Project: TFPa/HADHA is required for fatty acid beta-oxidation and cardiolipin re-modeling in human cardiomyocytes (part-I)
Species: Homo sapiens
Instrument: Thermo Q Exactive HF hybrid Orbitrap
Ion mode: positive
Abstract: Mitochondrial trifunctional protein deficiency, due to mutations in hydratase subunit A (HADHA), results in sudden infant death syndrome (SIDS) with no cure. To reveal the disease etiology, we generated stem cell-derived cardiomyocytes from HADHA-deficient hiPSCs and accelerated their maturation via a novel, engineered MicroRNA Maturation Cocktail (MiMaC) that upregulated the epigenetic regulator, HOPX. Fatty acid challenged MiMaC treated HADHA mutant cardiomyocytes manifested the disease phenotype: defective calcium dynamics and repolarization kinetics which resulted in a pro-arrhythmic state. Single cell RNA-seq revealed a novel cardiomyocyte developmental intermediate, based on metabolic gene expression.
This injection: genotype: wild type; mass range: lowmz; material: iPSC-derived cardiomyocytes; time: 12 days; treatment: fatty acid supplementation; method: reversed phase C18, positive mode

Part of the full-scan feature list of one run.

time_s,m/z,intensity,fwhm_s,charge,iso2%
762,498.9010,9.0e5,2,-,-
762,158.9641,7.4e5,3,-,-
762,566.8886,6.7e5,3,-,-
762,488.8725,5.9e5,2,-,-
762,429.2403,5.7e5,2,1,-
762,472.9021,3.3e5,2,-,-
762,242.9255,2.7e5,3,-,-
762,540.8895,2.3e5,2,-,-
762,185.1150,2.3e5,5,-,-
762,354.8944,2.2e5,3,-,-
762,242.1207,1.4e6,3,1,-
762,236.0723,1.4e6,26,1,-
762,187.0576,1.2e6,3,1,5
762,258.0977,8.3e5,3,-,-
762,252.0456,4.8e5,6,-,-
762,488.9557,4.1e5,2,-,-
762,556.9434,2.3e5,1,-,-
762,214.9538,2.2e5,7,-,-
762,218.1207,2.0e5,3,-,-
762,140.0683,1.8e5,3,-,-
762,218.1515,1.7e5,10,-,-
763,300.1446,1.6e6,4,-,-
763,128.9536,1.4e6,2,-,-
763,198.9567,1.0e6,3,-,-
763,284.9935,1.0e6,2,-,-
763,420.9685,3.5e5,2,-,-
763,352.9810,2.4e5,2,-,-
763,160.1809,2.2e5,2,-,-
763,264.9283,5.0e5,2,-,-
763,146.1653,3.9e5,2,-,-
763,188.9279,1.9e5,2,-,-
763,213.2286,1.8e5,5,-,-
763,214.1454,1.7e5,2,-,-
763,164.9206,6.7e5,10,-,-
763,332.9156,2.7e5,2,-,-
763,232.9079,2.0e5,2,-,-
764,258.1498,2.3e5,6,-,-
764,362.9264,6.9e5,4,-,-
764,430.9138,6.8e5,3,-,-
764,488.8727,2.8e5,4,-,-
764,498.9014,2.1e5,3,-,-
764,196.1794,1.7e5,8,-,-
765,352.8976,3.7e5,4,-,-
765,420.8849,3.6e5,5,-,-
765,214.0707,2.4e5,6,-,-
766,142.0039,2.0e5,6,-,-
766,196.1591,1.8e5,14,-,-
766,164.9300,1.8e5,12,-,-
767,124.0871,3.8e5,13,-,-
767,196.1611,1.8e5,7,-,-
773,129.1022,4.3e5,2,-,-
776,131.1629,4.8e5,2,-,-
